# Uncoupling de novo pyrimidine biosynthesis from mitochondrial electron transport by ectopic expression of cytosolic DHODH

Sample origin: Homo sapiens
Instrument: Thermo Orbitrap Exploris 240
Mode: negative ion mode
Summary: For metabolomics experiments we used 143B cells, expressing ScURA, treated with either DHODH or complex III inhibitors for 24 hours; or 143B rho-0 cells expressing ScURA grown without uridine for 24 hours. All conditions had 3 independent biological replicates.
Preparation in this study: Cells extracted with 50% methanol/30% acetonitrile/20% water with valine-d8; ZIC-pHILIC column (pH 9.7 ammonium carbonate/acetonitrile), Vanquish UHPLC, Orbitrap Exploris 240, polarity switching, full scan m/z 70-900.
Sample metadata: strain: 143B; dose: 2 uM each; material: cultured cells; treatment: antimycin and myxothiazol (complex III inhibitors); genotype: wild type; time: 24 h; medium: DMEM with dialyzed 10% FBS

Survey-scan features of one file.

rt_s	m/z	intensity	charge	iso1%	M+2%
975	156.946	1.1e6	-	-	-
976	157.087	2.0e5	-	-	-
976	143.071	1.5e5	-	-	-
979	746.812	2.2e5	-	-	-
980	191.020	2.3e5	-	-	-
980	768.794	1.5e5	-	-	-
981	100.986	9.1e5	-	-	-
981	116.929	8.8e5	-	-	-
981	228.932	7.2e5	-	-	-
981	364.877	2.8e5	-	-	-
981	140.978	2.4e5	-	-	-
982	156.946	1.1e6	-	-	-
982	94.981	4.0e5	-	-	-
983	83.025	1.2e6	-	-	-
983	109.041	1.1e6	-	-	-
983	394.884	8.8e5	-	-	-
983	106.041	8.4e5	-	-	-
983	68.014	5.9e5	-	-	-
983	136.052	4.1e5	-	-	-
983	269.212	3.9e5	-	-	-
983	82.030	2.4e5	-	-	-
983	111.020	2.1e5	-	-	-
983	96.009	1.8e5	-	-	-
984	60.981	2.7e5	-	-	-
984	86.025	2.7e5	-	-	-
984	60.987	6.0e5	-	-	-
985	113.024	1.9e5	-	-	-
985	388.876	1.2e5	-	-	-
987	432.831	1.4e5	-	-	-
987	254.929	1.4e5	-	-	-
988	61.000	4.7e5	-	-	-
989	636.795	1.4e5	-	-	-
990	216.925	2.0e5	-	-	-
991	269.249	1.3e5	-	-	-
992	175.960	2.6e5	-	-	-
992	185.082	1.2e5	-	-	-
993	410.849	1.9e5	-	-	-
994	91.040	1.4e5	-	-	-
995	254.929	1.2e5	-	-	-
995	146.025	1.1e5	-	-	-
996	372.902	1.5e6	-	-	-
996	394.871	2.5e5	-	-	-
996	143.071	1.7e5	-	-	-
997	746.813	3.0e5	-	-	-
997	176.961	2.4e5	-	-	-
997	406.840	1.3e5	-	-	-
997	213.186	1.2e5	-	-	-
998	274.882	3.1e5	-	-	-
998	724.830	2.7e5	-	-	-
998	249.885	2.7e5	-	-	-
998	768.794	2.0e5	-	-	-
998	184.961	1.6e5	-	-	-
998	416.853	1.2e5	-	-	-
999	548.866	8.9e5	-	-	-
999	214.937	5.8e5	-	-	-
999	60.999	5.6e5	-	-	-
1000	156.946	1.2e6	-	-	-
1000	94.993	1.7e5	-	-	-
1001	185.118	2.6e5	-	-	-
1001	270.869	1.4e5	-	-	-
1002	87.045	2.8e5	-	-	-
1002	115.076	1.7e5	-	-	-
1003	372.890	3.6e5	-	-	-
1003	548.854	1.8e5	-	-	-
1004	526.884	7.6e5	-	-	-
1004	61.005	2.1e5	-	-	-
1004	185.155	1.3e5	-	-	-
1004	89.043	1.3e5	-	-	-
1005	196.939	1.9e6	-	-	-
1006	106.041	1.1e6	-	-	-
1006	83.025	1.1e6	-	-	-
1006	570.848	6.2e5	-	-	-
1006	136.052	4.0e5	-	-	-
1006	97.041	2.9e5	-	-	-
1006	86.025	2.5e5	-	-	-
1006	281.249	2.1e5	-	-	-
1008	116.929	2.9e5	-	-	-
1008	768.794	1.5e5	-	-	-
1009	258.913	5.4e5	-	-	-
1009	614.813	2.2e5	-	-	-
1009	438.848	2.2e5	-	-	-
1009	91.040	1.4e5	-	-	-
1010	234.923	2.5e5	-	-	-
1010	570.836	1.7e5	-	-	-
1010	165.041	1.6e5	-	-	-
1012	90.971	3.1e5	-	-	-
1014	156.946	9.7e5	-	-	-
1014	61.006	1.6e5	-	-	-
1015	230.914	3.2e5	-	-	-
1015	272.924	1.3e5	-	-	-
1015	114.020	1.2e5	-	-	-
1016	115.040	3.3e5	-	-	-
1017	106.041	1.3e6	-	-	-
1017	68.014	8.7e5	-	-	-
1017	98.025	8.0e5	-	-	-
1017	75.009	6.6e5	-	-	-
1017	95.025	4.8e5	-	-	-
1017	74.025	4.8e5	-	-	-
1017	91.030	4.5e5	-	-	-
1017	136.052	4.4e5	-	-	-
1017	82.030	4.0e5	-	-	-
1017	107.025	3.8e5	-	-	-
1017	134.036	3.6e5	-	-	-
1017	111.020	3.6e5	-	-	-
1017	99.020	3.2e5	-	-	-
1017	125.036	2.8e5	-	-	-
1017	84.009	2.1e5	-	-	-
1017	283.259	1.7e5	-	-	-
1017	131.035	1.4e5	-	-	-
1017	61.007	1.3e5	-	-	-
1018	297.244	1.8e5	-	-	-
1019	396.860	1.9e5	-	-	-
1019	143.071	1.5e5	-	-	-
1019	166.994	1.5e5	-	-	-
1019	88.040	1.5e5	-	-	-
1020	94.993	2.1e5	-	-	-
1020	572.825	1.3e5	-	-	-
1021	281.161	1.9e5	-	-	-
1021	191.020	1.9e5	-	-	-
1021	388.867	1.8e5	-	-	-
1022	156.946	1.1e6	-	-	-
1022	60.999	6.8e5	-	-	-
1022	115.076	1.5e5	-	-	-
1023	374.878	2.3e5	-	-	-
1024	102.056	1.7e5	-	-	-
1026	83.025	1.1e6	-	-	-
1026	156.946	1.1e6	-	-	-
1026	106.041	9.0e5	-	-	-
1026	109.041	7.3e5	-	-	-
1026	68.014	5.4e5	-	-	-
1026	122.036	3.9e5	-	-	-
1026	143.108	1.7e5	-	-	-
1027	86.025	2.8e5	-	-	-
1027	125.036	2.1e5	-	-	-
1028	216.925	2.4e5	-	-	-
1028	248.887	2.1e5	-	-	-
1028	270.907	1.4e5	-	-	-
1029	96.009	2.4e5	-	-	-
1029	410.849	1.7e5	-	-	-
1030	212.913	1.0e5	-	-	-
1031	61.005	2.5e5	-	-	-
1031	185.155	1.3e5	-	-	-
1031	61.000	5.0e5	-	-	-
1031	61.999	1.6e5	-	-	-
1032	85.030	2.4e5	-	-	-
1033	60.968	1.5e5	-	-	-
1035	228.932	8.2e5	-	-	-
1035	116.929	4.3e5	-	-	-
1035	101.024	3.8e5	-	-	-
1035	438.848	2.7e5	-	-	-
1037	115.076	2.0e5	-	-	-
1037	157.087	1.7e5	-	-	-
1038	196.939	1.8e6	-	-	-
1038	83.025	1.1e6	-	-	-
1038	109.041	6.1e5	-	-	-
1038	68.014	4.2e5	-	-	-
1038	87.009	2.9e5	-	-	-
1038	92.025	2.3e5	-	-	-
1038	91.030	1.9e5	-	-	-
1039	95.025	3.0e5	-	-	-
1039	86.025	2.8e5	-	-	-
1039	107.036	2.1e5	-	-	-
1040	128.997	1.4e5	-	-	-
1041	106.041	7.1e5	-	-	-
1041	136.052	2.8e5	-	-	-
1041	388.867	1.6e5	-	-	-
1041	122.968	1.1e5	-	-	-
1042	96.009	2.1e5	-	-	-
1042	185.118	1.7e5	-	-	-
1043	129.056	3.0e5	-	-	-
1044	166.994	2.4e5	-	-	-
1046	237.134	3.0e5	-	-	-
1046	248.887	1.5e5	-	-	-
1048	84.009	1.8e5	-	-	-
1049	196.939	1.6e6	-	-	-
1050	60.999	7.4e5	-	-	-
1050	60.986	4.9e5	-	-	-
1050	241.217	2.9e5	-	-	-
1051	117.019	2.8e5	-	-	-
1052	91.022	8.2e5	-	-	-
1052	235.121	2.9e5	-	-	-
1053	80.965	4.5e5	-	-	-
1053	71.014	2.2e5	-	-	-
1053	185.155	1.5e5	-	-	-
1054	230.914	1.5e5	-	-	-
1055	234.936	1.4e5	-	-	-
1056	364.877	1.9e5	-	-	-
1056	96.009	1.6e5	-	-	-
1057	196.939	1.5e6	-	-	-
1058	61.010	1.3e5	-	-	-
1061	342.895	2.4e5	-	-	-
1062	60.991	1.0e6	-	-	-
1062	61.000	5.9e5	-	-	-
1063	257.240	2.3e5	-	-	-
1063	297.244	1.5e5	-	-	-
1064	188.939	1.9e5	-	-	-
1065	85.030	1.6e5	-	-	-
1066	438.848	2.4e5	-	-	-
1067	106.041	1.0e6	-	-	-
1067	109.041	5.5e5	-	-	-
1067	83.025	5.4e5	-	-	-
1067	234.923	1.2e5	-	-	-
1068	281.249	2.1e5	-	-	-
1068	230.914	1.9e5	-	-	-
1072	258.913	5.1e5	-	-	-
1072	241.217	1.9e5	-	-	-
1073	162.982	1.5e5	-	-	-
1074	140.978	2.2e5	-	-	-
1075	239.140	2.4e5	-	-	-
1076	94.993	2.3e5	-	-	-
1076	214.937	1.5e5	-	-	-
1078	185.118	2.0e5	-	-	-
1078	184.968	2.0e5	-	-	-
1078	143.071	1.6e5	-	-	-
1078	60.986	7.1e5	-	-	-
1078	61.000	7.0e5	-	-	-
1078	156.946	2.6e5	-	-	-
1081	74.025	2.5e5	-	-	-
1081	157.087	1.7e5	-	-	-
1081	342.895	1.7e5	-	-	-
1082	205.160	5.8e5	-	-	-
1083	226.862	5.4e5	-	-	-
1085	206.950	2.0e5	-	-	-
1089	255.237	2.4e5	-	-	-
1089	241.217	2.1e5	-	-	-
1090	157.123	2.0e5	-	-	-
1090	85.029	1.6e5	-	-	-
1091	244.906	2.2e5	-	-	-
1092	94.981	5.2e5	-	-	-
1092	237.134	3.3e5	-	-	-
1092	364.877	2.1e5	-	-	-
1093	297.243	1.8e5	-	-	-
1095	156.945	2.1e5	-	-	-
1095	293.176	2.1e5	-	-	-
1095	60.975	1.4e5	-	-	-
1096	239.140	2.7e5	-	-	-
1096	257.240	2.7e5	-	-	-
1096	222.915	2.4e5	-	-	-
1096	165.041	2.3e5	-	-	-
1098	116.929	3.5e5	-	-	-
1099	106.041	5.1e5	-	-	-
1100	156.945	1.7e5	-	-	-
1101	196.939	7.6e5	-	-	-
1101	162.960	7.4e5	-	-	-
1102	85.030	2.5e5	-	-	-
1103	204.913	2.1e5	-	-	-
1104	293.176	1.6e5	-	-	-
1108	64.001	2.5e5	-	-	-
1108	218.921	2.0e5	-	-	-
1108	222.915	1.2e5	-	-	-
1109	166.957	1.6e5	-	-	-
1110	60.991	5.1e5	-	-	-
1110	61.001	4.6e5	-	-	-
1111	312.011	1.9e5	-	-	-
1111	78.959	1.7e5	-	-	-
1112	61.000	7.8e5	-	-	-
1112	400.867	2.3e5	-	-	-
1112	143.071	1.6e5	-	-	-
1113	60.986	6.4e5	-	-	-
1113	281.249	2.4e5	-	-	-
1114	157.123	3.0e5	-	-	-
1114	98.967	2.8e5	-	-	-
1114	184.968	2.4e5	-	-	-
1114	60.968	1.8e5	-	-	-
1115	199.000	1.7e5	-	-	-
1117	205.160	2.8e5	-	-	-
1117	235.121	2.5e5	-	-	-
1117	116.929	1.8e5	-	-	-
1117	74.025	1.7e5	-	-	-
1119	143.108	2.0e5	-	-	-
1121	224.916	2.0e5	-	-	-
1121	165.041	2.0e5	-	-	-
1122	115.040	2.8e5	-	-	-
1123	310.878	1.6e5	-	-	-
1124	226.865	4.2e5	-	-	-
1126	60.986	6.1e5	-	-	-
1126	268.924	2.5e5	-	-	-
1126	146.966	1.1e5	-	-	-
1127	84.009	2.8e5	-	-	-
1129	162.960	5.1e5	-	-	-
1130	204.913	3.1e5	-	-	-
1130	312.011	2.6e5	-	-	-
1130	264.908	2.0e5	-	-	-
1131	293.176	2.2e5	-	-	-
1131	60.981	2.1e5	-	-	-
1131	185.155	1.6e5	-	-	-
1133	74.025	1.9e5	-	-	-
1133	185.118	1.5e5	-	-	-
1135	117.019	3.7e5	-	-	-
1136	89.043	1.5e5	-	-	-
1136	128.997	1.4e5	-	-	-
1137	60.986	8.1e5	-	-	-
1137	87.009	2.3e5	-	-	-
1138	162.960	5.8e5	-	-	-
1138	60.999	4.5e5	-	-	-
1138	206.950	3.2e5	-	-	-
1138	206.047	3.0e5	-	-	-
1138	140.978	2.5e5	-	-	-
1138	258.913	1.4e5	-	-	-
1139	312.011	2.4e5	-	-	-
1139	129.056	2.4e5	-	-	-
1141	87.045	2.4e5	-	-	-
1142	257.240	1.9e5	-	-	-
1142	310.877	1.3e5	-	-	-
1143	60.986	6.2e5	-	-	-
1144	226.865	3.8e5	-	-	-
1146	268.924	1.8e5	-	-	-
1148	80.012	2.2e5	-	-	-
1148	143.071	2.2e5	-	-	-
1149	310.878	2.3e5	-	-	-
1149	224.916	2.2e5	-	-	-
1150	60.986	6.0e5	-	-	-
1151	60.990	8.2e5	-	-	-
1152	74.025	2.3e5	-	-	-
1154	85.030	2.3e5	-	-	-
1155	87.009	1.7e5	-	-	-
1156	312.011	2.2e5	-	-	-
1156	206.047	2.2e5	-	-	-
1160	297.244	1.8e5	-	-	-
1160	74.025	1.5e5	-	-	-
1161	61.000	7.5e5	-	-	-
1161	253.217	2.9e5	-	-	-
1162	101.061	1.8e6	-	-	-
1162	60.986	6.9e5	-	-	-
1164	334.896	4.8e5	-	-	-
1164	204.913	2.8e5	-	-	-
1164	268.924	2.1e5	-	-	-
1165	400.867	3.5e5	-	-	-
1166	166.054	1.0e6	-	-	-
1169	239.140	2.6e5	-	-	-
1169	185.118	2.1e5	-	-	-
1169	129.056	2.1e5	-	-	-
1170	257.240	2.7e5	-	-	-
1170	205.160	2.3e5	-	-	-
1170	140.978	2.2e5	-	-	-
1170	312.011	1.5e5	-	-	-
1173	87.009	2.0e5	-	-	-
1174	350.869	2.3e5	-	-	-
1175	128.997	2.5e5	-	-	-
1178	143.108	2.2e5	-	-	-
1179	226.864	4.1e5	-	-	-
1180	122.968	3.5e5	-	-	-
1180	310.878	2.2e5	-	-	-
1181	85.030	2.6e5	-	-	-
1181	293.176	2.2e5	-	-	-
1182	143.071	1.4e5	-	-	-
1184	297.244	1.5e5	-	-	-
1187	60.981	3.6e5	-	-	-
1187	244.906	2.9e5	-	-	-
1187	128.997	2.4e5	-	-	-
1188	106.041	6.2e5	-	-	-
1188	241.217	2.6e5	-	-	-
1188	80.012	2.5e5	-	-	-
1188	140.978	2.3e5	-	-	-
1188	199.000	2.2e5	-	-	-
1188	206.047	1.9e5	-	-	-
1189	60.986	8.0e5	-	-	-
1189	163.062	3.5e5	-	-	-
1189	253.217	2.5e5	-	-	-
1191	61.000	5.8e5	-	-	-
1192	165.041	2.2e5	-	-	-
1193	60.986	7.7e5	-	-	-
1194	129.056	1.8e5	-	-	-
1196	310.878	2.0e5	-	-	-
1197	257.240	1.8e5	-	-	-
1199	185.118	2.4e5	-	-	-
1200	188.939	5.6e5	-	-	-
1200	224.166	1.7e5	-	-	-
1202	312.914	2.8e5	-	-	-
1204	101.061	1.9e6	-	-	-
1204	162.960	5.5e5	-	-	-
1204	293.176	3.2e5	-	-	-
1204	206.047	2.0e5	-	-	-
1205	204.913	3.4e5	-	-	-
1209	226.864	5.6e5	-	-	-
1211	166.994	2.0e5	-	-	-
1214	311.169	2.0e5	-	-	-
1216	244.906	2.1e5	-	-	-
1216	162.982	1.7e5	-	-	-
1217	185.118	2.6e5	-	-	-
1217	241.217	2.0e5	-	-	-
1219	184.968	2.0e5	-	-	-
1220	253.217	2.0e5	-	-	-
1222	60.987	5.8e5	-	-	-
1222	140.978	2.4e5	-	-	-
1222	115.076	2.1e5	-	-	-
1223	237.134	2.3e5	-	-	-
1224	84.009	2.6e5	-	-	-
1225	268.924	2.1e5	-	-	-
1225	430.993	1.5e5	-	-	-
1228	255.237	2.3e5	-	-	-
1228	257.240	2.1e5	-	-	-
1229	165.041	1.9e5	-	-	-
1230	206.047	2.4e5	-	-	-
1230	146.966	1.4e5	-	-	-
1231	61.000	7.0e5	-	-	-
1232	205.160	3.0e5	-	-	-
1232	312.011	2.9e5	-	-	-
1233	226.862	6.5e5	-	-	-
1233	60.968	2.2e5	-	-	-
